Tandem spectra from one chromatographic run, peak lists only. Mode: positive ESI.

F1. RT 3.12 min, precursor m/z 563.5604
|M/Z|I(rel)|
|:-:|:-:|
|84.0799|15|
|112.0548|16|
|136.0632|100|
|179.0423|20|
|315.0309|16|
|370.2538|21|
|395.0192|17|
|410.0219|30|
|422.1258|16|
|428.0317|44|
|479.5763|24|
|486.4357|16|
|508.0064|36|
|560.2657|21|

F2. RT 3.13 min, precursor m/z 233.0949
|M/Z|I(rel)|
|:-:|:-:|
|84.0435|13|
|87.0271|13|
|91.0545|11|
|130.0692|16|
|130.0859|12|
|144.9964|10|
|150.9311|10|
|164.9971|14|
|168.9975|10|
|173.0822|11|
|173.1130|10|
|191.9783|14|
|216.0707|25|
|233.0984|100|

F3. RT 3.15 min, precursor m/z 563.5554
|M/Z|I(rel)|
|:-:|:-:|
|136.0595|82|
|137.0702|16|
|142.0336|16|
|312.0434|24|
|314.0382|65|
|414.6645|16|
|428.0373|62|
|507.9985|63|
|509.0008|21|
|520.5336|16|
|527.9449|15|
|547.0237|18|
|561.2901|27|
|563.5533|100|

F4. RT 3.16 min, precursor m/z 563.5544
|M/Z|I(rel)|
|:-:|:-:|
|136.0618|100|
|212.1122|14|
|245.0965|15|
|314.0421|33|
|320.0332|13|
|325.9526|15|
|334.9102|15|
|336.0897|13|
|428.0316|54|
|481.9648|18|
|508.0013|69|
|521.0760|16|
|561.1066|15|
|563.5593|92|

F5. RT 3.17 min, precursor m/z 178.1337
|M/Z|I(rel)|
|:-:|:-:|
|124.0370|8|
|141.0892|6|
|146.9639|5|
|148.9713|7|
|149.0020|11|
|150.0012|5|
|160.0743|9|
|165.0453|11|
|167.0242|14|
|174.9975|8|
|178.1355|100|

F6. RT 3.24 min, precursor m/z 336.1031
|M/Z|I(rel)|
|:-:|:-:|
|100.0231|23|
|132.0169|21|
|146.0625|20|
|148.0775|53|
|156.0442|14|
|162.0359|14|
|174.0793|26|
|189.0327|100|
|190.0325|27|
|198.0663|14|
|216.0466|23|
|251.1533|14|
|302.9434|15|
|336.1024|66|

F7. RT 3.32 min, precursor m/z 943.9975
|M/Z|I(rel)|
|:-:|:-:|
|273.9991|7|
|387.0537|10|
|426.0136|10|
|457.9031|8|
|487.6527|13|
|516.4418|8|
|566.8651|8|
|606.8583|10|
|637.6422|9|
|672.5085|8|
|691.8790|8|
|697.8577|7|
|735.4236|8|
|943.9897|100|

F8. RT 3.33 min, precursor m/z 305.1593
|M/Z|I(rel)|
|:-:|:-:|
|127.0605|7|
|136.0619|13|
|156.1228|8|
|162.0233|7|
|174.9691|8|
|176.9742|13|
|221.8820|7|
|246.0825|10|
|249.9683|7|
|275.0188|7|
|275.0475|13|
|293.1133|11|
|298.0526|13|
|305.1589|100|

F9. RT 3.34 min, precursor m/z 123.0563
|M/Z|I(rel)|
|:-:|:-:|
|97.0347|8|
|105.0471|10|
|123.0558|100|

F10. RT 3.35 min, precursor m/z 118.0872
|M/Z|I(rel)|
|:-:|:-:|
|101.0581|7|
|111.9543|11|
|118.0870|100|

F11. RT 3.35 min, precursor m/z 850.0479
|M/Z|I(rel)|
|:-:|:-:|
|227.9316|4|
|316.1014|4|
|345.0443|5|
|366.1003|4|
|462.8779|5|
|543.9641|7|
|563.9631|5|
|655.9867|5|
|675.9761|9|
|676.9875|4|
|783.8665|4|
|807.9998|100|
|809.0184|20|
|850.0513|33|

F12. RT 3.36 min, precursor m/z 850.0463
|M/Z|I(rel)|
|:-:|:-:|
|221.9515|4|
|245.9382|6|
|358.9614|5|
|421.1153|5|
|429.9580|7|
|451.9465|5|
|543.9594|7|
|556.0082|4|
|557.0598|5|
|675.9865|13|
|808.0015|100|
|808.9874|13|
|810.0052|4|
|850.0442|27|

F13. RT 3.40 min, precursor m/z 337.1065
|M/Z|I(rel)|
|:-:|:-:|
|96.0439|9|
|148.0831|9|
|177.0959|9|
|189.0273|11|
|191.0317|10|
|199.0605|11|
|201.9976|19|
|263.9987|9|
|272.0677|11|
|298.1191|11|
|315.0975|10|
|317.1201|11|
|331.2156|16|
|337.1056|100|

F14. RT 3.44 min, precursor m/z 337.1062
|M/Z|I(rel)|
|:-:|:-:|
|86.0980|12|
|100.0388|9|
|103.0563|14|
|112.9919|12|
|136.9770|10|
|156.0722|14|
|189.0659|9|
|199.9230|12|
|270.1586|14|
|311.9969|16|
|320.2428|9|
|335.1385|11|
|335.2146|14|
|337.1060|100|

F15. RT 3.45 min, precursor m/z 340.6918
|M/Z|I(rel)|
|:-:|:-:|
|93.0665|7|
|120.0808|16|
|166.0867|36|
|173.1287|12|
|174.1372|9|
|178.0976|7|
|201.1246|13|
|239.1572|12|
|265.0289|7|
|283.1163|7|
|316.1584|9|
|323.1312|8|
|332.1892|10|
|340.6877|100|

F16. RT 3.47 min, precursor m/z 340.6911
|M/Z|I(rel)|
|:-:|:-:|
|120.0829|73|
|159.0839|12|
|166.0844|22|
|173.1246|21|
|183.1293|13|
|193.1384|12|
|201.1233|25|
|211.1149|16|
|249.1476|20|
|253.1170|21|
|331.6925|20|
|333.1907|16|
|338.4001|15|
|340.6937|100|

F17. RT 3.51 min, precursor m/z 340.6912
|M/Z|I(rel)|
|:-:|:-:|
|86.0986|3|
|120.0813|27|
|166.0870|27|
|173.1298|19|
|183.1263|3|
|201.1248|20|
|202.1320|4|
|239.1498|3|
|253.1252|6|
|329.2349|4|
|331.6850|4|
|332.1869|4|
|333.1918|4|
|340.6899|100|

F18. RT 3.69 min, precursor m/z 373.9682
|M/Z|I(rel)|
|:-:|:-:|
|84.0836|8|
|118.0684|7|
|136.0792|11|
|172.0871|26|
|173.0898|7|
|192.9689|6|
|198.0680|23|
|207.0612|7|
|216.0795|9|
|243.0887|100|
|244.0913|8|
|261.2354|6|
|356.2318|6|
|359.1456|7|

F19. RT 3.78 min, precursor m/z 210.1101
|M/Z|I(rel)|
|:-:|:-:|
|93.0687|11|
|115.9948|4|
|128.0671|6|
|163.0183|6|
|165.0187|11|
|176.0735|6|
|210.1093|100|

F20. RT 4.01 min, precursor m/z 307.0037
|M/Z|I(rel)|
|:-:|:-:|
|86.0963|4|
|114.0668|4|
|137.0802|5|
|145.0828|4|
|148.0454|6|
|188.0698|6|
|201.1724|4|
|209.0347|7|
|263.0414|4|
|274.0667|5|
|283.1161|4|
|289.1945|4|
|305.1470|9|
|307.0019|100|

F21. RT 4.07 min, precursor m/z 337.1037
|M/Z|I(rel)|
|:-:|:-:|
|101.0469|15|
|108.0885|11|
|132.8922|20|
|133.1016|11|
|136.0658|12|
|148.0571|14|
|174.9921|14|
|197.0404|14|
|199.0991|14|
|204.1223|17|
|204.8853|12|
|307.9457|12|
|324.1148|14|
|337.1033|100|

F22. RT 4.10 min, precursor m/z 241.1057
|M/Z|I(rel)|
|:-:|:-:|
|80.9501|9|
|112.0267|8|
|113.0229|7|
|131.0174|7|
|132.0519|8|
|182.1177|10|
|203.2478|10|
|214.9898|5|
|223.1343|7|
|237.0783|7|
|241.1058|100|

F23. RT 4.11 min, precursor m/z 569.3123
|M/Z|I(rel)|
|:-:|:-:|
|120.0797|11|
|131.0043|5|
|288.9607|6|
|338.1955|7|
|413.2054|5|
|481.2538|9|
|494.1433|5|
|514.0109|5|
|540.0532|5|
|563.2463|6|
|566.3508|10|
|567.0389|7|
|567.3131|8|
|569.3143|100|

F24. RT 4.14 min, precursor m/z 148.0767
|M/Z|I(rel)|
|:-:|:-:|
|120.0809|9|
|130.0062|5|
|136.0380|9|
|138.9855|8|
|148.0765|100|

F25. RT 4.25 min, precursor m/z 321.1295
|M/Z|I(rel)|
|:-:|:-:|
|131.0755|12|
|136.9283|13|
|183.0833|19|
|187.0599|15|
|196.9823|20|
|204.1737|20|
|220.9074|16|
|241.0957|17|
|275.9689|13|
|304.1451|15|
|312.1463|13|
|313.1230|16|
|319.1656|24|
|321.1316|100|

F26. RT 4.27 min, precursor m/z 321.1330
|M/Z|I(rel)|
|:-:|:-:|
|86.0990|17|
|114.0437|16|
|189.0357|13|
|191.0214|14|
|210.9441|18|
|215.0287|13|
|234.0977|12|
|250.1038|14|
|267.0018|22|
|290.0110|12|
|291.0293|15|
|303.9679|15|
|307.2500|13|
|321.1355|100|

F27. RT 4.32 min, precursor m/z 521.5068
|M/Z|I(rel)|
|:-:|:-:|
|194.1238|6|
|233.0574|6|
|256.1744|8|
|301.0825|8|
|308.0868|6|
|436.9914|7|
|449.5299|6|
|454.2820|6|
|493.5501|7|
|498.5037|20|
|498.9925|11|
|507.4999|26|
|507.9747|7|
|519.3872|100|

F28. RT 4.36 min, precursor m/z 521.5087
|M/Z|I(rel)|
|:-:|:-:|
|132.0988|16|
|162.1109|18|
|170.1021|23|
|178.0647|17|
|442.3328|21|
|458.7626|18|
|474.5087|18|
|477.0576|20|
|498.4963|99|
|498.9826|20|
|507.4998|51|
|518.2911|37|
|519.2849|22|
|519.3975|100|

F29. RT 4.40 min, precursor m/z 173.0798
|M/Z|I(rel)|
|:-:|:-:|
|84.9633|9|
|88.0162|14|
|90.9064|9|
|100.9938|10|
|131.0019|16|
|132.0026|12|
|139.0686|9|
|148.9850|20|
|149.0048|15|
|150.0153|54|
|151.0130|8|
|151.9344|12|
|154.9537|12|
|173.0786|100|

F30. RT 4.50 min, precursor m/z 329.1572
|M/Z|I(rel)|
|:-:|:-:|
|128.9893|3|
|149.0610|12|
|149.1287|5|
|170.0455|4|
|177.0967|3|
|198.1065|3|
|233.0385|4|
|243.1212|8|
|249.0207|4|
|266.1635|3|
|288.9698|3|
|292.9915|3|
|307.9987|3|
|329.1568|100|

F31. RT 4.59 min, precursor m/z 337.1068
|M/Z|I(rel)|
|:-:|:-:|
|95.0502|11|
|174.9946|11|
|176.9423|18|
|197.9266|12|
|213.0940|17|
|262.0298|11|
|301.1628|11|
|309.1190|11|
|309.9489|13|
|321.0538|14|
|335.1494|13|
|335.1847|11|
|335.2177|17|
|337.1043|100|

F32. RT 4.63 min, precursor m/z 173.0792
|M/Z|I(rel)|
|:-:|:-:|
|88.0102|10|
|101.9883|12|
|116.0506|11|
|126.9737|9|
|129.0535|12|
|132.0083|9|
|137.0946|9|
|149.9391|52|
|150.0156|100|
|152.0219|15|
|165.0065|13|
|173.0804|82|

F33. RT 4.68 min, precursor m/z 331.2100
|M/Z|I(rel)|
|:-:|:-:|
|108.0574|7|
|109.1027|11|
|110.1071|4|
|150.9738|6|
|158.0898|7|
|208.2407|4|
|266.0380|4|
|278.9836|6|
|290.1603|5|
|302.0291|5|
|316.0847|6|
|321.6820|4|
|329.1977|36|
|331.2079|100|

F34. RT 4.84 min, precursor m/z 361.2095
|M/Z|I(rel)|
|:-:|:-:|
|131.0065|6|
|198.9697|6|
|203.0629|6|
|219.9924|8|
|221.0628|5|
|233.1094|6|
|282.0659|7|
|299.0582|6|
|316.0309|9|
|320.9065|9|
|338.9897|6|
|341.2484|7|
|350.1507|6|
|361.2115|100|

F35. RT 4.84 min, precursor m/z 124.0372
|M/Z|I(rel)|
|:-:|:-:|
|123.0550|100|
|124.0400|43|
|124.0611|19|
|124.1134|6|

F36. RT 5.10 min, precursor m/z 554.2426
|M/Z|I(rel)|
|:-:|:-:|
|209.1322|4|
|299.9823|6|
|305.9001|4|
|337.1831|4|
|431.2903|4|
|500.2193|6|
|510.1151|4|
|518.2261|10|
|520.0087|5|
|528.0051|6|
|532.5013|5|
|536.2289|28|
|552.7147|6|
|554.2471|100|

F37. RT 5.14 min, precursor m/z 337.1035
|M/Z|I(rel)|
|:-:|:-:|
|81.0713|9|
|114.9576|13|
|126.0193|14|
|126.0966|16|
|143.0763|12|
|180.0649|14|
|188.9303|10|
|299.2323|14|
|316.2596|12|
|316.9583|11|
|319.1955|13|
|324.1424|19|
|325.1497|28|
|337.1032|100|

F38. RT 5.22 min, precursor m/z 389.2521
|M/Z|I(rel)|
|:-:|:-:|
|155.0424|6|
|215.0057|8|
|220.0078|8|
|243.0821|6|
|255.0620|6|
|268.0258|7|
|268.9736|6|
|296.0871|6|
|359.6676|9|
|369.1901|7|
|381.0228|6|
|387.2340|23|
|387.4486|7|
|389.2546|100|

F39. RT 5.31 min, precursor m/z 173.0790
|M/Z|I(rel)|
|:-:|:-:|
|82.0593|9|
|122.0191|7|
|131.9309|11|
|132.0060|10|
|149.0670|11|
|150.0137|55|
|161.0054|5|
|173.0786|100|

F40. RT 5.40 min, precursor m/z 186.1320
|M/Z|I(rel)|
|:-:|:-:|
|75.0269|19|
|84.9548|9|
|111.1168|11|
|127.0930|14|
|129.0654|11|
|136.1672|9|
|163.0171|9|
|163.0929|13|
|163.1164|100|
|163.9064|14|
|163.9462|14|
|181.1261|22|
|181.9502|11|
|186.1308|77|

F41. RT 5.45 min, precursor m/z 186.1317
|M/Z|I(rel)|
|:-:|:-:|
|77.0055|8|
|117.9798|12|
|144.9930|23|
|146.9589|12|
|155.0614|11|
|163.1155|100|
|163.9391|13|
|164.0579|10|
|164.1181|24|
|167.0306|12|
|181.0872|9|
|181.1292|66|
|182.1289|9|
|186.1287|35|

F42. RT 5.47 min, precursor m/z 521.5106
|M/Z|I(rel)|
|:-:|:-:|
|147.0828|15|
|184.0746|40|
|272.1046|18|
|285.0261|16|
|303.0692|19|
|311.9481|17|
|325.0087|16|
|394.0458|27|
|438.1002|16|
|453.9781|20|
|454.9250|16|
|471.0397|15|
|498.4918|100|
|507.4983|26|

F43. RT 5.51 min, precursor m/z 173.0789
|M/Z|I(rel)|
|:-:|:-:|
|114.0936|6|
|130.0202|8|
|131.9325|6|
|132.0009|10|
|143.0890|7|
|149.8369|4|
|149.9398|14|
|150.0116|42|
|151.0148|5|
|152.0663|8|
|162.0107|9|
|167.9508|8|
|173.0788|100|

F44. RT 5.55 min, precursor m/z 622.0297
|M/Z|I(rel)|
|:-:|:-:|
|217.0707|4|
|245.9352|13|
|269.9368|5|
|287.9562|4|
|329.9567|5|
|331.9576|4|
|351.9659|4|
|393.9680|4|
|413.9776|6|
|455.9608|3|
|475.9967|4|
|540.0109|10|
|620.3832|3|
|622.0318|100|

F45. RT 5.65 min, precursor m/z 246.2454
|M/Z|I(rel)|
|:-:|:-:|
|140.1449|8|
|155.0368|13|
|160.9498|7|
|177.0361|6|
|214.7978|5|
|214.9952|10|
|221.9452|8|
|222.9239|8|
|225.0654|8|
|246.2445|100|

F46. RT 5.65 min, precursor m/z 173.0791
|M/Z|I(rel)|
|:-:|:-:|
|93.0231|10|
|104.0070|7|
|125.9547|11|
|131.9282|6|
|149.9690|6|
|150.0145|57|
|153.9612|9|
|160.0358|9|
|173.0815|100|

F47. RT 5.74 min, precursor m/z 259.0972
|M/Z|I(rel)|
|:-:|:-:|
|121.0652|21|
|132.0633|13|
|148.8186|12|
|149.0598|64|
|150.9673|12|
|168.0918|12|
|184.9909|12|
|204.9993|12|
|223.0463|27|
|237.0276|12|
|237.9912|20|
|241.0350|12|
|253.0183|13|
|259.0946|100|

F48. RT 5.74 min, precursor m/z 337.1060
|M/Z|I(rel)|
|:-:|:-:|
|84.0829|7|
|137.9958|9|
|144.9905|9|
|148.1198|7|
|163.0173|8|
|176.9843|7|
|210.0843|7|
|233.0320|7|
|262.1397|8|
|285.2431|7|
|303.0798|12|
|326.9832|10|
|335.1981|12|
|337.1048|100|

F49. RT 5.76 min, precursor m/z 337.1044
|M/Z|I(rel)|
|:-:|:-:|
|83.0515|9|
|125.0944|16|
|129.0582|11|
|182.1238|9|
|207.0480|12|
|220.1312|10|
|233.1925|13|
|251.0873|12|
|252.8245|9|
|253.1945|9|
|281.9806|11|
|286.0101|10|
|335.2124|17|
|337.1056|100|

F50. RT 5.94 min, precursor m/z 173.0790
|M/Z|I(rel)|
|:-:|:-:|
|118.0516|7|
|130.0394|10|
|131.9268|10|
|132.0089|6|
|148.9726|6|
|149.9390|7|
|149.9919|7|
|150.0138|40|
|151.0217|11|
|154.0324|6|
|154.9701|7|
|168.0257|11|
|170.0482|8|
|173.0794|100|

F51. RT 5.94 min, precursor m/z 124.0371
|M/Z|I(rel)|
|:-:|:-:|
|113.9630|21|
|124.0399|100|

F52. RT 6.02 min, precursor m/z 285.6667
|M/Z|I(rel)|
|:-:|:-:|
|81.0731|30|
|184.0943|20|
|191.1060|23|
|215.1214|37|
|224.1215|58|
|233.0807|22|
|233.1310|74|
|242.1377|48|
|251.1422|30|
|251.8094|21|
|260.1461|100|
|271.1220|18|
|274.1552|44|
|283.1601|28|

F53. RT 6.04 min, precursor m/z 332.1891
|M/Z|I(rel)|
|:-:|:-:|
|118.0898|16|
|123.1153|15|
|149.0647|29|
|171.1492|17|
|176.0637|15|
|228.9961|15|
|249.0977|16|
|261.0014|17|
|272.1469|14|
|284.9451|16|
|289.0539|15|
|317.3104|13|
|325.0805|15|
|332.1878|100|

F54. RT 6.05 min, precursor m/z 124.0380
|M/Z|I(rel)|
|:-:|:-:|
|80.0461|29|
|84.9590|52|
|124.0409|100|

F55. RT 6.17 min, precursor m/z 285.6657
|M/Z|I(rel)|
|:-:|:-:|
|149.1340|13|
|196.0972|15|
|206.1189|20|
|215.1203|60|
|224.1260|100|
|233.1313|58|
|236.1410|19|
|242.1348|14|
|254.1478|19|
|260.1490|27|
|263.1522|52|
|272.1566|91|
|274.1548|43|
|283.1624|12|

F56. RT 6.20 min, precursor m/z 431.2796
|M/Z|I(rel)|
|:-:|:-:|
|147.1179|4|
|153.0567|5|
|195.0979|4|
|209.1191|19|
|219.0988|5|
|237.1138|24|
|265.1844|4|
|293.1717|10|
|355.2644|5|
|356.2629|4|
|373.2731|9|
|411.2374|15|
|429.2488|16|
|431.2757|100|

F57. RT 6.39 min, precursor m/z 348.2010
|M/Z|I(rel)|
|:-:|:-:|
|113.0605|100|
|114.0544|7|
|224.2330|10|
|276.9459|7|
|286.9568|8|
|307.1359|7|
|316.9818|6|
|324.0361|7|
|324.8823|6|
|346.1667|6|
|346.2148|7|
|346.2372|12|
|346.2977|6|
|348.1984|8|

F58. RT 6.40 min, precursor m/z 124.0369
|M/Z|I(rel)|
|:-:|:-:|
|80.0518|51|
|102.0192|100|
|124.0388|55|

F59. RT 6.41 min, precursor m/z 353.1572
|M/Z|I(rel)|
|:-:|:-:|
|116.9657|7|
|157.0997|6|
|183.1014|9|
|222.9263|6|
|223.0359|7|
|255.7967|7|
|278.0637|6|
|282.1450|6|
|292.2270|8|
|311.9587|6|
|323.9779|7|
|336.2210|7|
|341.0240|8|
|353.1589|100|

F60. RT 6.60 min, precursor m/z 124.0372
|M/Z|I(rel)|
|:-:|:-:|
|81.0337|80|
|83.0613|66|
|124.0365|100|

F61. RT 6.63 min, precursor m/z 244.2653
|M/Z|I(rel)|
|:-:|:-:|
|113.0605|11|
|131.0068|7|
|144.0622|5|
|153.0001|10|
|154.9684|10|
|164.9699|7|
|191.0259|9|
|200.9759|7|
|205.0003|7|
|227.1267|9|
|239.0728|6|
|244.2637|100|

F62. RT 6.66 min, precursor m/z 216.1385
|M/Z|I(rel)|
|:-:|:-:|
|130.9939|8|
|132.9078|8|
|151.9745|7|
|160.1155|11|
|162.0292|8|
|163.1516|7|
|176.9816|7|
|187.0988|13|
|189.1132|7|
|193.9946|7|
|194.0890|8|
|201.1104|7|
|211.0100|7|
|216.1420|100|

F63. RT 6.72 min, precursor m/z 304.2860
|M/Z|I(rel)|
|:-:|:-:|
|81.0609|5|
|104.0751|7|
|113.0616|4|
|122.0833|21|
|153.0211|7|
|158.0992|6|
|213.9567|4|
|221.1133|5|
|240.9723|7|
|243.2106|6|
|245.0790|6|
|246.0728|5|
|280.1637|5|
|304.2833|100|

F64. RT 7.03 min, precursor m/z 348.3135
|M/Z|I(rel)|
|:-:|:-:|
|149.1357|3|
|162.1125|6|
|184.0792|4|
|256.2668|23|
|257.2726|7|
|268.2655|5|
|279.0985|4|
|286.2783|3|
|293.9739|3|
|300.2883|6|
|300.9359|3|
|319.3326|4|
|337.2808|3|
|348.3092|100|

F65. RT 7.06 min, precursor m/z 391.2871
|M/Z|I(rel)|
|:-:|:-:|
|121.1027|13|
|145.1035|39|
|149.1343|17|
|161.1266|11|
|199.1498|16|
|201.1648|11|
|215.1827|14|
|309.2596|73|
|310.2608|15|
|337.2499|13|
|355.2636|100|
|373.2763|80|
|375.2784|10|
|391.2851|31|

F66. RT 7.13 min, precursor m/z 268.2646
|M/Z|I(rel)|
|:-:|:-:|
|120.9663|10|
|160.0412|8|
|178.0592|10|
|184.0726|16|
|186.9436|9|
|195.0128|12|
|216.9793|9|
|245.0841|8|
|247.9778|12|
|249.0138|10|
|251.2081|11|
|255.0358|16|
|263.0526|10|
|268.2638|100|

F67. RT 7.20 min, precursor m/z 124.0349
|M/Z|I(rel)|
|:-:|:-:|
|90.9480|36|
|96.0444|43|
|100.0354|100|

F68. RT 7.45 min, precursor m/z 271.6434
|M/Z|I(rel)|
|:-:|:-:|
|84.0817|47|
|95.0874|30|
|104.1098|32|
|167.0450|28|
|172.9979|60|
|184.0727|60|
|210.9806|33|
|211.2091|36|
|240.1423|43|
|247.0888|33|
|249.1429|30|
|262.7470|47|
|263.1346|100|
|270.0536|28|

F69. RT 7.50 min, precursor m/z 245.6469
|M/Z|I(rel)|
|:-:|:-:|
|95.0857|22|
|104.0734|22|
|164.0772|29|
|170.0811|16|
|177.0903|35|
|189.1061|17|
|190.0944|37|
|212.1131|16|
|216.1253|33|
|225.1342|100|
|234.1320|61|
|237.1412|29|
|238.1459|17|
|243.1415|46|

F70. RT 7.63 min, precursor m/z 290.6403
|M/Z|I(rel)|
|:-:|:-:|
|143.0065|100|
|149.0125|59|
|159.1219|100|
|162.9456|63|
|169.0480|88|
|172.9532|63|
|181.0263|59|
|208.0399|78|
|228.9771|83|
|258.1576|59|
|267.1052|68|
|271.1176|68|
|273.1870|63|
|275.1996|78|

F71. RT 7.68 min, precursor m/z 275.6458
|M/Z|I(rel)|
|:-:|:-:|
|83.0884|38|
|112.9861|37|
|184.0753|86|
|198.9691|40|
|215.0360|42|
|223.9630|38|
|239.1306|44|
|240.0983|56|
|243.0844|43|
|256.0018|100|
|257.0048|56|
|266.1254|47|
|270.0082|56|
|274.0170|43|

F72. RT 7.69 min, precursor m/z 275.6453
|M/Z|I(rel)|
|:-:|:-:|
|97.1034|44|
|121.1006|35|
|158.0390|32|
|184.0687|65|
|196.9309|50|
|206.1212|38|
|214.9372|49|
|220.0897|54|
|223.0455|35|
|238.1991|38|
|240.1037|100|
|252.9615|35|
|254.0157|40|
|256.0049|60|

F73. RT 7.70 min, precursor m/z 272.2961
|M/Z|I(rel)|
|:-:|:-:|
|131.0040|3|
|136.9303|2|
|168.1456|2|
|170.9130|2|
|214.2251|2|
|214.9430|2|
|229.9873|3|
|236.9893|3|
|237.9277|2|
|240.0971|3|
|240.1271|3|
|240.9610|5|
|257.1504|3|
|272.2951|100|

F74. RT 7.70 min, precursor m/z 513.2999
|M/Z|I(rel)|
|:-:|:-:|
|86.0977|6|
|104.1080|49|
|135.1187|4|
|146.9831|17|
|184.0741|10|
|240.1015|4|
|264.0601|4|
|311.1855|6|
|311.2575|11|
|447.1757|3|
|457.2352|62|
|458.2383|14|
|476.3104|11|
|513.3007|100|

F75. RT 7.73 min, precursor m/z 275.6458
|M/Z|I(rel)|
|:-:|:-:|
|89.0620|67|
|104.1078|85|
|136.9407|53|
|196.9306|58|
|214.9404|60|
|222.1231|67|
|237.2171|53|
|240.1000|95|
|249.0907|55|
|254.1123|82|
|255.9792|87|
|256.0116|70|
|266.8791|100|
|274.1239|68|

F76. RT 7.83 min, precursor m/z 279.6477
|M/Z|I(rel)|
|:-:|:-:|
|86.0951|18|
|104.1086|17|
|112.9910|20|
|131.0025|15|
|136.9359|17|
|172.9564|23|
|181.0292|22|
|184.0739|49|
|190.9597|16|
|198.9651|19|
|216.9770|26|
|240.1004|100|
|241.0945|14|
|270.1452|15|

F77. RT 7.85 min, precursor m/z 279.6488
|M/Z|I(rel)|
|:-:|:-:|
|86.0974|35|
|104.1161|25|
|112.9874|31|
|125.0023|49|
|131.0005|24|
|181.9633|19|
|184.0735|100|
|185.0744|16|
|198.9691|30|
|210.9681|17|
|216.9774|35|
|228.9834|15|
|240.1044|88|
|270.1440|27|

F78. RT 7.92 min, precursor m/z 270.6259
|M/Z|I(rel)|
|:-:|:-:|
|118.9233|44|
|119.0183|31|
|136.9318|100|
|154.9503|47|
|164.9348|34|
|172.9508|78|
|176.9490|38|
|190.9336|31|
|190.9623|71|
|192.9510|33|
|228.9823|63|
|232.7666|43|
|237.2250|48|
|251.2013|33|

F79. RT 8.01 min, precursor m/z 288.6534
|M/Z|I(rel)|
|:-:|:-:|
|109.1006|25|
|136.9337|100|
|154.9438|43|
|172.9502|80|
|190.9625|93|
|192.9561|38|
|210.9662|40|
|228.9768|55|
|246.9942|25|
|255.8372|18|
|255.9997|18|
|256.1324|24|
|265.1341|34|
|276.1434|26|

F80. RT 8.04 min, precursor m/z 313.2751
|M/Z|I(rel)|
|:-:|:-:|
|137.0984|24|
|138.1007|24|
|168.0897|24|
|183.2089|24|
|184.0723|64|
|229.1388|22|
|229.1579|26|
|241.1762|32|
|242.2458|24|
|268.1599|24|
|296.2542|49|
|296.3031|100|
|298.3101|24|
|313.2742|88|

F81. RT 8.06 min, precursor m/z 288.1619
|M/Z|I(rel)|
|:-:|:-:|
|86.0962|9|
|118.9189|9|
|125.0018|26|
|136.9330|17|
|154.9399|9|
|162.9471|15|
|184.0754|100|
|185.0758|11|
|240.0996|70|
|241.0957|13|
|276.8658|9|
|277.1519|26|
|286.1615|9|
|286.3095|10|

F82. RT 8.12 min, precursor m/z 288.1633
|M/Z|I(rel)|
|:-:|:-:|
|118.9202|28|
|136.9321|63|
|154.9405|100|
|172.9525|79|
|181.0275|29|
|184.0755|78|
|190.9647|79|
|192.9550|29|
|210.9661|39|
|228.9787|76|
|240.0993|84|
|246.9898|54|
|276.1421|31|
|277.1557|54|

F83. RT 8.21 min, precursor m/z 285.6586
|M/Z|I(rel)|
|:-:|:-:|
|104.1096|21|
|112.9958|33|
|125.0042|28|
|135.9252|21|
|149.0110|25|
|162.9490|26|
|184.0744|75|
|198.9698|45|
|228.9793|25|
|267.7781|32|
|267.8445|48|
|273.0027|40|
|276.8527|26|
|277.1533|100|

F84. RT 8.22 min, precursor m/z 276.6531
|M/Z|I(rel)|
|:-:|:-:|
|104.1070|100|
|138.9494|59|
|149.0127|98|
|162.9489|57|
|174.9861|61|
|184.0729|86|
|195.1302|59|
|202.9658|67|
|222.1228|65|
|251.2636|57|
|266.0288|65|
|268.1523|82|
|270.9690|65|
|274.0118|98|

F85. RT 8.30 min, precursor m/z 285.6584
|M/Z|I(rel)|
|:-:|:-:|
|139.0081|54|
|148.1129|78|
|172.9534|40|
|184.0671|36|
|224.1063|41|
|225.2148|51|
|240.1067|100|
|243.1400|54|
|243.2863|67|
|252.9645|41|
|268.1528|38|
|268.2636|68|
|276.9882|40|
|277.1420|62|

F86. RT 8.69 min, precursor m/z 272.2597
|M/Z|I(rel)|
|:-:|:-:|
|172.1148|10|
|184.0686|7|
|184.1113|5|
|199.1361|7|
|200.1447|6|
|215.1626|12|
|233.1362|6|
|242.1904|29|
|243.1965|20|
|244.2659|36|
|254.2431|18|
|255.2513|6|
|270.1872|10|
|272.2616|100|

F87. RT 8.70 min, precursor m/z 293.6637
|M/Z|I(rel)|
|:-:|:-:|
|93.0675|22|
|95.0862|23|
|125.1052|19|
|167.0211|22|
|180.9563|24|
|184.0742|79|
|185.0818|37|
|198.9649|21|
|216.9776|32|
|228.9806|21|
|240.1015|100|
|251.2378|19|
|258.0414|22|
|284.1589|27|

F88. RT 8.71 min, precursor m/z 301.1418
|M/Z|I(rel)|
|:-:|:-:|
|133.1001|10|
|153.1635|11|
|184.0756|21|
|228.9776|12|
|254.0774|11|
|254.2482|48|
|262.3114|13|
|268.1497|12|
|272.1897|12|
|279.1515|16|
|282.2408|59|
|283.2435|18|
|293.6817|13|
|301.1452|100|

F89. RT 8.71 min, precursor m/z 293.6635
|M/Z|I(rel)|
|:-:|:-:|
|121.0280|76|
|124.9990|84|
|149.1407|47|
|163.9606|55|
|184.0728|100|
|193.9768|74|
|198.9703|48|
|212.0927|40|
|228.9774|40|
|251.0403|37|
|253.0805|79|
|272.8084|56|
|275.2596|39|
|280.1328|56|

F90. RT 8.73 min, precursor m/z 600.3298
|M/Z|I(rel)|
|:-:|:-:|
|106.0531|26|
|132.9312|10|
|133.1057|14|
|135.0004|11|
|184.0721|26|
|341.3058|100|
|342.3062|25|
|415.3195|51|
|416.3232|18|
|477.2310|15|
|579.7364|11|
|582.2897|11|
|582.3285|19|
|600.3271|53|

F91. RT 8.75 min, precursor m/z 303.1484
|M/Z|I(rel)|
|:-:|:-:|
|88.0407|100|
|132.1074|27|
|136.9335|70|
|154.9426|52|
|172.9528|68|
|190.9648|43|
|195.9751|39|
|228.9785|30|
|259.9916|47|
|267.2504|24|
|282.6912|33|
|283.1466|44|
|292.1454|27|
|301.1458|92|

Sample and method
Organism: Mus musculus
Mass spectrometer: maXis
Material: colon
Treatment: poly I:C, no Streptococcus
Dataset: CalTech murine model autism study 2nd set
